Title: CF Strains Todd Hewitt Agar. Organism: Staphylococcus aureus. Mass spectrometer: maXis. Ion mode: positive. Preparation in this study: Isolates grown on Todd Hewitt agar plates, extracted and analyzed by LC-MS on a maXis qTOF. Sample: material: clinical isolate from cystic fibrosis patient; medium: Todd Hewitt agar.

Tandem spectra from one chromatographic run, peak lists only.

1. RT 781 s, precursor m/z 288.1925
**30-100%** 175.0611	176.0655	288.1939
**5-30%** 91.8940	108.0234	128.0479	130.0654	131.0709	134.0601	146.0632	146.9724	147.0675	148.0662	159.0713	162.0461	168.0810	186.0519	187.0569	188.0685	189.0684	200.0622	200.1082	202.0798	202.1031	216.1121	268.2993	286.1807	286.2245
**0-5%** 129.0577	180.1667

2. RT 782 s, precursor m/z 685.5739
**30-100%** 685.5742
**5-30%** 683.5678
**0-5%** 78.9491	87.0596	169.2213	187.1967	196.0636	226.9976	243.9908	255.0541	387.0541	403.2769	421.0760	449.6918	452.6860	466.9631	468.3174	488.5022	509.5436	534.0109	540.2080	553.4435	558.4737	568.8295	593.1240	609.5108	620.8011	626.3616	633.8624	656.6838	674.8574	683.6655	683.7659

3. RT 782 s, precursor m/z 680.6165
**30-100%** 495.3649	496.3665	551.4406	607.5144	608.5163	663.5856
**5-30%** 86.1161	115.1013	158.9885	163.1118	177.1431	184.9248	227.0088	299.0380	359.2048	390.9911	411.2651	419.1363	439.2958	440.3059	487.1936	495.4476	496.4118	506.7471	538.5717	552.4486	558.3939	609.5050	632.5467	643.3731	643.5547	656.0624	664.5891	665.5892	677.5488	678.6260

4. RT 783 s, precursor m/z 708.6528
**30-100%** 495.3579	551.4395	552.4382	607.5130	608.5109	663.5873	664.5834
**5-30%** 132.1270	159.0193	162.0901	173.0104	216.9590	218.9646	226.9977	230.1861	233.1971	286.1970	312.0133	350.2267	369.0685	395.4144	435.3786	439.2990	455.3463	462.3828	462.4886	497.3744	503.4630	507.2350	511.2325	572.5150	607.5792	609.5829	665.5981	705.5927	706.6067

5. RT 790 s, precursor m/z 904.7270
**30-100%** 242.2848
**5-30%** 161.1197	226.9538	241.1764	243.2893	243.9358	362.9234	430.9138	498.8956	551.3264	552.3176	566.8884	607.2090	607.3875	663.4495	664.4531	664.5519	904.7296
**0-5%** 90.9764	92.1082	107.9643	137.8460	174.9366	234.1770	242.0512	243.1194	246.2570	356.8227	479.4691	494.8607	529.3651	608.3215	650.7772	710.9280	766.9893

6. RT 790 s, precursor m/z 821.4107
**30-100%** 685.4318
**5-30%** 155.1207	156.0009	156.1397	157.0854	157.1403	158.0976	158.1245	158.1532	158.2009	158.9646	161.0744	161.1072	163.1045	164.1088	175.1233	176.0374	185.8882	200.1198	218.9194	226.9483	311.9361	343.1744	344.8558	420.8806	430.9106	440.9012	480.9085	529.9141	605.7892	664.1010	685.5232	686.4391	687.4404	786.0060	787.0430

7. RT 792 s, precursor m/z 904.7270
**30-100%** 226.9536	242.2848	243.2864	430.9130
**5-30%** 90.9796	118.9377	124.0915	158.9682	164.8734	228.9557	240.1466	241.1769	270.9745	294.9518	362.9258	391.9895	399.1060	420.8927	457.8408	478.8815	498.9014	500.8930	562.9026	566.8883	572.7604	607.3846	607.4684	651.8528	663.4532	664.4578	665.4539	677.3060	685.4945	762.4875	839.1086	904.7253
